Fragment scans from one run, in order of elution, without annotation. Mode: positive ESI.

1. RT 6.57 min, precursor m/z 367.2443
367.2425; 999
242.0597; 156
284.8432; 139
114.0629; 132
352.3229; 71
332.2236; 66
293.1780; 39
192.1165; 37
215.0651; 34

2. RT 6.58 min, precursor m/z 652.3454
232.1313; 999
233.1355; 535
255.1728; 277
428.2228; 255
619.3438; 231
623.0207; 222
422.2426; 221
518.2875; 169
652.3418; 165
213.1253; 160
564.3032; 139
568.2880; 137
446.2283; 131
392.1979; 127
253.1527; 121
284.1571; 114
427.2389; 102
634.3351; 87

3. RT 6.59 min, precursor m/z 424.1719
407.2169; 999
424.1712; 888
382.1682; 349
164.0771; 262
260.8437; 256
275.1063; 245
314.1303; 239
226.8879; 229
388.1417; 111
273.1023; 110
131.0614; 105

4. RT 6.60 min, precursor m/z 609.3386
609.3375; 999
531.2887; 104
522.2032; 71
597.6580; 39
478.9398; 24
484.0759; 12

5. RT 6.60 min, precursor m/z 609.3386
609.3372; 999
531.2870; 486
532.2985; 207
400.2180; 175
296.1311; 172
283.1551; 142
349.1810; 138
366.1905; 137
457.2481; 123
568.2975; 121
544.2949; 121
489.2422; 115
592.3304; 110
375.1879; 103
272.1230; 92
533.3018; 82
174.1100; 81
513.8730; 81

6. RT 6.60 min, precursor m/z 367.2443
367.2442; 999
236.2051; 190
224.1623; 116
352.3223; 99
70.0640; 98
225.0799; 90
334.3093; 69
349.1639; 59
349.8247; 50
195.0999; 37

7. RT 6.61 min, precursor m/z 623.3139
623.3174; 999
545.2631; 179
364.1632; 147
571.3498; 123
579.2831; 87
605.2975; 64
418.2323; 44
579.3099; 17

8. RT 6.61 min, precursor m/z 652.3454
204.1007; 999
269.1297; 996
245.0824; 864
232.1351; 786
280.1210; 611
214.1204; 601
199.1103; 487
616.3167; 478
227.1402; 449
145.1030; 446
266.1518; 434
378.2098; 430
564.5767; 428
495.2112; 412
446.2287; 392
276.1055; 372
565.2872; 372
361.1983; 345

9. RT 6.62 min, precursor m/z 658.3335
658.3304; 999
146.0942; 395
175.1312; 275
640.3796; 257
641.3804; 256
478.2564; 237
59.0491; 235
99.0787; 231
231.0965; 201
233.1696; 189
642.4020; 189
623.7183; 168
277.1996; 121
641.3207; 115
219.1588; 91
522.8448; 85
256.9019; 78
383.1786; 71

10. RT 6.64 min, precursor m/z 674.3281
674.3281; 999
248.1451; 294
141.0501; 273
233.0884; 267
506.9564; 141
533.2737; 74

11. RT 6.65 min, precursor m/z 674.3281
658.3306; 999
141.0500; 913
133.0879; 791
135.0394; 683
253.1035; 571
656.3045; 312
136.0458; 309
76.0750; 265
322.1411; 260
469.2520; 216
266.9569; 214
515.2679; 189
659.3580; 184
540.2686; 149
513.2128; 70

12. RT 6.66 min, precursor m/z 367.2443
367.2437; 999
304.1316; 41
282.9924; 38
281.1009; 38
123.0775; 35
143.1534; 29

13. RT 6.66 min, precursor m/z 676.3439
676.3422; 999
89.0601; 116
598.3298; 91
161.1168; 65
397.2365; 41
560.1989; 41
608.7059; 36
407.0902; 31
591.1963; 22
659.3531; 21
611.8118; 20
292.1565; 14
502.3220; 13

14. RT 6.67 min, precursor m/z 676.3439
676.3435; 999
404.2593; 221
141.0519; 203
253.1010; 123
659.3319; 104
117.0896; 92
84.0793; 91
611.3503; 64
149.0125; 57
541.2758; 51
345.1715; 50
187.0594; 47
576.2861; 46
277.0957; 41
431.0091; 39
592.2684; 39
658.3418; 35
447.2756; 33

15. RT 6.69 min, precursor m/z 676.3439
676.3419; 999
604.3347; 55
468.8160; 42
211.0731; 21
611.3317; 19
660.3489; 18

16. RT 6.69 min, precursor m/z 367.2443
367.2448; 999
352.3179; 108
313.1411; 56
118.0822; 54
323.2087; 45
108.0213; 31
157.0937; 21

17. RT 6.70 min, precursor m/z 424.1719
81.0710; 999
174.0477; 695
129.0678; 632
350.7607; 443
132.1044; 237
130.0864; 197
164.0900; 123
81.0985; 43

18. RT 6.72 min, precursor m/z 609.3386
609.3380; 999
531.2902; 39
238.1422; 17
567.2986; 12
194.9389; 11
591.3322; 6
532.2952; 5

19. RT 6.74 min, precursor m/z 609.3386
609.3380; 999
531.2889; 53
532.2961; 20
365.1989; 9
318.2286; 8

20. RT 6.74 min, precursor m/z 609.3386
609.3380; 999
531.2906; 749
532.2961; 440
489.2432; 280
498.2854; 153
513.2838; 130
321.1690; 120
408.2421; 113
259.1516; 88
365.1931; 86
445.2227; 86
193.0802; 85
417.2232; 84
277.1376; 75
483.2743; 73
426.2328; 72
407.2170; 69
591.3292; 67

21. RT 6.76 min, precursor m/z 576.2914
576.2923; 999
325.1074; 72
403.1179; 56
558.2702; 20
213.2694; 9

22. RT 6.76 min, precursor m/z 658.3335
658.3309; 999
351.8216; 186
175.1314; 132
119.0924; 127
118.0943; 107
563.2317; 102
566.2950; 58
199.1482; 45
207.1130; 30
525.7927; 30
644.0466; 27
330.1832; 23
620.8280; 21
642.3361; 19
589.8880; 18
175.1496; 18
217.1498; 13
351.8742; 12

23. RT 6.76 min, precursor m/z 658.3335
658.3364; 999
554.2771; 467
70.0641; 423
59.0472; 289
159.0898; 193
349.1725; 189
136.0744; 167
169.0954; 144
601.3967; 129
615.8807; 83
624.4352; 72
239.1188; 60
633.2974; 44

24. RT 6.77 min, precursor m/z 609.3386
609.3381; 999
531.2892; 82
543.7246; 11
383.1990; 8
295.1331; 8
565.3025; 5
590.3691; 5

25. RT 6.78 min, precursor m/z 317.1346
317.1342; 999
88.0216; 184
261.1463; 162
188.9156; 97
245.7904; 82
261.0734; 52

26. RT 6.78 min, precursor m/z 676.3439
676.3436; 999
609.3401; 410
603.3179; 172
589.3001; 97
610.3616; 88
658.3278; 64
350.3313; 53
660.7061; 41
612.1823; 30

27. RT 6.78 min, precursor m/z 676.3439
271.1140; 999
676.3403; 407
371.2695; 240
268.1626; 230
126.0630; 163
141.0524; 158
658.3387; 135
611.3512; 117
231.1448; 106
213.1070; 96
660.3464; 94
207.0801; 89
252.0752; 75
274.1362; 73
589.3058; 71
470.3217; 69
459.1531; 69
208.0793; 64

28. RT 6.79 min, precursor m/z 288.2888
288.2926; 999
106.0863; 554
107.0875; 534
160.9235; 310
188.1153; 255
88.0741; 209
179.1084; 189
244.2511; 68

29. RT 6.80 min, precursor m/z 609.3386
609.3384; 999
531.2935; 53
532.2905; 31
214.9120; 20
567.2952; 13
373.2309; 10
547.2958; 6

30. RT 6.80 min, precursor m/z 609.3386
243.1854; 999
145.0975; 909
95.0083; 687
55.0175; 543
337.1729; 111
490.2639; 46
366.1953; 43

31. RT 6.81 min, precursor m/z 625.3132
625.3185; 999
67.0149; 861
434.8721; 336
256.1674; 298
299.1405; 215
496.9786; 205
395.3064; 151
608.3364; 131
493.1416; 105

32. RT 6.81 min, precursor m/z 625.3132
185.0992; 999
549.3020; 825
356.1512; 790
585.3025; 721
625.3220; 466
609.4582; 463
586.3157; 459
314.2009; 249
196.1740; 215
283.1503; 166
498.2726; 109

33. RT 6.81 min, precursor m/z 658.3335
658.3358; 999
642.3864; 335
175.1307; 300
422.2041; 251
528.8167; 161
214.1787; 137
641.3861; 64
175.1864; 57
252.0790; 55
515.4734; 52

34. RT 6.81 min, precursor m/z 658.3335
658.3336; 999
85.0274; 593
500.2302; 390
643.3325; 347
258.9501; 334
151.1480; 321
70.0666; 315
483.2739; 292
232.1312; 261
432.2058; 255
594.3273; 152
573.3118; 150
643.3765; 150
340.2569; 126
446.2330; 120
240.1140; 97
558.3504; 91
216.0190; 82

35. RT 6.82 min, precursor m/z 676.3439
676.3458; 999
89.0586; 958
609.3400; 799
591.3222; 556
464.2535; 437
661.3494; 314
525.3745; 303
662.1182; 160
658.3435; 150
619.2446; 135

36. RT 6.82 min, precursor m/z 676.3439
271.1131; 999
165.0088; 540
531.3436; 262
86.0940; 249
55.0521; 197
211.0946; 177
148.0076; 132
253.1070; 119
208.0872; 103
81.0327; 99
84.0826; 93
196.1094; 63
142.0486; 59
430.1671; 58
194.0093; 58
630.3276; 46
171.1473; 45
454.2359; 44

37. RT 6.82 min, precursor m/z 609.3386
609.3376; 999
531.2876; 81
120.0804; 60
305.1334; 29
314.1702; 26
323.1415; 21
369.1288; 15
532.3112; 12
569.1529; 12
585.0125; 11

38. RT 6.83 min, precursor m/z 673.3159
115.9583; 999
673.3069; 778
658.3370; 750
668.3325; 452
610.8257; 418
233.1762; 397
541.8412; 380
659.3383; 316
495.2029; 197
607.2311; 127

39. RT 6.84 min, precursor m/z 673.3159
57.0560; 999
89.0578; 814
291.1185; 596
207.0983; 553
141.0492; 520
101.0598; 502
658.3290; 478
122.0260; 411
271.1128; 392
87.0427; 308
113.0581; 261
613.3264; 244
494.2368; 237
224.9813; 228
673.3063; 222
574.3699; 216
402.8524; 134
659.3484; 96

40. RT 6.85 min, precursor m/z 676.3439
178.0389; 999
163.9967; 728
431.1921; 610
107.0823; 610
95.0455; 582
193.0626; 560
149.0114; 508
252.0957; 492
375.1808; 458
179.0343; 377
395.1762; 353
284.1644; 351
251.0654; 313
192.0556; 310
165.0109; 254
191.9959; 245
157.1322; 241
393.1887; 189

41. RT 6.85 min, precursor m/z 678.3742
212.1478; 999
661.3419; 665
165.0076; 578
208.0893; 542
591.3176; 518
252.0796; 367
251.0704; 331
662.3704; 328
575.7856; 324
660.3385; 221
391.9559; 200
591.6634; 197

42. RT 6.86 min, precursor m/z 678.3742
208.0844; 999
271.1147; 974
191.9956; 913
252.0725; 893
73.0269; 890
149.0128; 848
165.0068; 698
115.0366; 620
175.0947; 620
591.3278; 453
167.0025; 367
252.0972; 356
594.3251; 345
272.1149; 341
660.3314; 316
650.3231; 314
166.0101; 312
207.0783; 303

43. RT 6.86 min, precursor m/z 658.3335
658.3353; 999
640.3794; 563
450.2530; 538
271.1172; 364
620.9946; 269
231.0987; 266
568.6653; 235
329.0201; 224
573.2997; 223
214.1174; 221
645.3788; 159

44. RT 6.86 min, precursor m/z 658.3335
165.0535; 999
102.0928; 959
161.1216; 863
59.0482; 826
658.3293; 797
313.2237; 789
171.1097; 672
532.2471; 626
208.0651; 609
499.2898; 566
201.1259; 521
618.3917; 484
640.3769; 476
243.1195; 330
525.2234; 65
99.9866; 64

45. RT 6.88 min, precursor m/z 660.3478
660.3486; 999
80.0548; 153
101.0597; 92
643.0332; 35
256.1340; 34
625.4514; 30
415.9300; 28
219.1557; 21

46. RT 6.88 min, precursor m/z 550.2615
550.2637; 999
83.0479; 201
232.1312; 74
530.0368; 70
328.1502; 59
478.2453; 59
429.1085; 50

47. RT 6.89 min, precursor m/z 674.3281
674.3275; 999
658.3278; 509
291.2125; 440
532.8090; 272
101.0578; 148
553.7943; 114
605.8106; 75
601.8996; 64

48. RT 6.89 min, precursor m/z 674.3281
239.1251; 999
658.3359; 911
135.0435; 832
659.3394; 750
149.0135; 741
660.3458; 634
271.1123; 588
654.4893; 550
594.7534; 546
253.1028; 545
621.3025; 447
375.1739; 422
591.3237; 408
546.2801; 408
376.1811; 403
254.1111; 338
306.0747; 285
59.0481; 273

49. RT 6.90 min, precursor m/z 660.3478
660.3478; 999
249.1309; 43
240.1254; 23
367.1788; 22
58.0641; 19
616.7386; 18
616.3853; 15
586.2980; 14
408.9644; 8

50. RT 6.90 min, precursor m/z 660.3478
660.3495; 999
602.2926; 105
504.2309; 94
385.0138; 80
367.1404; 73
166.0102; 50
599.3599; 49
180.1358; 43
219.1000; 37
460.2195; 33
379.2342; 23
474.6573; 22
329.1367; 21
583.2812; 17

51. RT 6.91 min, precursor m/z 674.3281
674.3257; 999
658.3373; 238
322.6964; 149
354.9989; 117
591.3153; 116
103.0749; 65
659.3284; 54
196.0769; 46
434.8199; 43
572.2556; 30

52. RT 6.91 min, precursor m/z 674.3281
658.3320; 999
87.0419; 891
674.3289; 414
375.1678; 382
659.3394; 376
444.2123; 333
75.0436; 297
604.2817; 247
473.2098; 185
155.1049; 169
320.1570; 168
562.3482; 150
135.0425; 145
95.0519; 133
419.0196; 123
207.0784; 99
524.0772; 89
480.2154; 87

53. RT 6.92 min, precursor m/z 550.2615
430.3409; 999
98.0607; 871
278.1081; 797
205.0577; 745
139.0844; 692
165.0640; 610
329.1543; 563
146.0944; 553
267.0050; 521
98.0192; 388
215.1257; 350
189.0987; 249
247.0998; 242
258.1232; 233
189.0694; 206
223.1088; 70
479.2336; 47

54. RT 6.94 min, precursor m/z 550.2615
550.2601; 999
533.3258; 274
332.1728; 236
367.2053; 216
167.1086; 209
245.1527; 208
134.1038; 159
427.2544; 128
534.3262; 92
307.1145; 48
367.9929; 37
532.1656; 36
504.3153; 34
482.2584; 23
190.1121; 11

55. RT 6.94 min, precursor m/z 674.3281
674.3271; 999
658.3327; 485
233.1703; 307
562.7608; 301
609.3406; 287
351.2109; 215
86.0959; 170
589.3127; 103
386.3619; 93
657.6638; 88
629.1940; 63
143.1037; 53

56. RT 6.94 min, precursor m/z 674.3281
674.3259; 999
659.3409; 916
186.1059; 690
658.3281; 672
126.0625; 437
196.1050; 435
589.3038; 410
255.1190; 395
325.0930; 394
656.3098; 387
340.1495; 355
532.2895; 300
572.2473; 271
135.0392; 257
95.0489; 249
517.2332; 236
100.0741; 228
195.2115; 218

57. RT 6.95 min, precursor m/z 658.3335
658.3328; 999
173.1154; 985
614.7625; 848
123.0411; 601
135.0389; 472
623.3201; 422
574.0526; 97

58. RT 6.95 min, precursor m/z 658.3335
658.3343; 999
504.2361; 562
534.2390; 297
506.2495; 256
576.3127; 251
574.2693; 200
576.2864; 199
640.3130; 193
596.7955; 188
206.1080; 188
72.0788; 183
196.1112; 166
418.2295; 152
169.0954; 146
570.9343; 133
311.0925; 105
626.3033; 97
283.1006; 90

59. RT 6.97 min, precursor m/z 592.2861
592.2833; 999
537.9949; 463
452.1211; 237
515.1569; 175
550.3488; 149
553.9714; 136
340.1479; 126
334.1958; 73
429.0724; 56

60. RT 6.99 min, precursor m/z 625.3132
625.3148; 999
407.1266; 247
133.0873; 242
196.8791; 116
612.3566; 100
315.1196; 88
372.1913; 78
235.0470; 18
470.2612; 18

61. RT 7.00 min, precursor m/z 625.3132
125.9364; 999
315.1631; 591
298.1863; 582
249.0376; 458
64.9773; 372
322.0423; 370
153.0497; 241
111.0413; 212
215.1257; 157

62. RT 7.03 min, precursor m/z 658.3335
58.9601; 999
179.0288; 734
362.1667; 540
227.1132; 487
237.1055; 426
123.0417; 413
415.1765; 381
347.1774; 322
460.2033; 315
402.1939; 302
505.2448; 298
576.3199; 241
504.2224; 238
335.1812; 187
430.2023; 185
180.0841; 182
153.0536; 129
532.2488; 127

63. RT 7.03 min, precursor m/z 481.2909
481.2898; 999
121.0990; 48
301.1472; 46
347.8973; 24
364.9663; 23
425.6909; 22
446.2210; 18
341.1432; 6

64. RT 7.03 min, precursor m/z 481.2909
203.1231; 999
112.1100; 888
214.0824; 542
91.0534; 353
206.0930; 215
175.1266; 212
59.0476; 156
137.0636; 98

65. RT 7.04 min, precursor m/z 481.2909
481.2911; 999
133.0835; 25
347.7322; 20
291.0406; 14
393.3150; 8

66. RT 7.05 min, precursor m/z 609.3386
609.3381; 999
531.2889; 59
236.1723; 28
311.1102; 22
209.0732; 20
532.2157; 19
568.2971; 15
323.1609; 10

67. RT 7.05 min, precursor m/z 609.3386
609.3369; 999
531.2930; 705
591.3245; 678
383.0063; 378
532.2953; 358
122.0686; 226
129.1006; 194
478.2603; 140
457.2532; 122
489.2513; 122
514.2822; 116
276.1708; 115
522.1937; 100
339.1504; 94
460.2474; 85
496.2716; 82
365.2184; 73
365.1918; 68

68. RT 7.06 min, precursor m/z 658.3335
658.3305; 999
504.2352; 675
516.2302; 428
505.2383; 340
576.2914; 293
472.2493; 222
642.3363; 221
506.2460; 216
534.2473; 180
535.2503; 179
430.2401; 161
499.2090; 148
281.1505; 147
96.9215; 131
503.2209; 126
588.2771; 126
587.2807; 111
237.1058; 110

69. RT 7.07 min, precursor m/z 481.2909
481.2901; 999
262.1539; 56
466.2683; 28
411.2124; 26
125.0967; 10
121.0604; 8

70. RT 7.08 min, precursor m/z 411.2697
411.2727; 999
240.2295; 122
132.0629; 109
213.0517; 99
155.0571; 82
219.1722; 79
395.2924; 62
366.1090; 58
281.2378; 41
286.0571; 30

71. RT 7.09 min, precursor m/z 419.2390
419.2413; 999
238.1201; 125
401.2290; 40
377.2434; 18
263.1618; 14

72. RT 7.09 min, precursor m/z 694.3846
694.3884; 999
302.9415; 551
676.3683; 263
607.3168; 206
212.0923; 194
626.8690; 166
188.9151; 147
362.2355; 135
175.9326; 126
608.3192; 114
678.3781; 111
576.3691; 110
207.0791; 110
192.0625; 106
590.2527; 101
591.7801; 100
591.3077; 97
362.2560; 53

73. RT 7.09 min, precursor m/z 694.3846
207.0741; 999
589.3068; 951
191.9958; 879
608.3213; 658
192.0543; 658
149.0107; 585
607.3131; 570
590.3019; 547
463.2343; 424
402.7474; 424
181.0665; 395
574.3159; 380
466.3008; 358
354.2317; 324
321.1688; 320
129.1044; 316
447.2860; 314
271.1130; 291

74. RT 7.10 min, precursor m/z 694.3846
148.0049; 999
191.9937; 881
164.0005; 420
424.0775; 377
314.1829; 303
89.0583; 274
591.2986; 270
73.0271; 256
58.0421; 248
341.1687; 241
323.1583; 235
342.1752; 229
343.1745; 214
576.3294; 170
344.0909; 128
150.0055; 101
192.9941; 95
221.1357; 77

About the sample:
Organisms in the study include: Tolypocladium inflatum, Tolypocladium geodes, Tolypocladium cylindrosporum, Tolypocladium tundrense
MS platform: 6545 Q-TOF LC/MS
Preparation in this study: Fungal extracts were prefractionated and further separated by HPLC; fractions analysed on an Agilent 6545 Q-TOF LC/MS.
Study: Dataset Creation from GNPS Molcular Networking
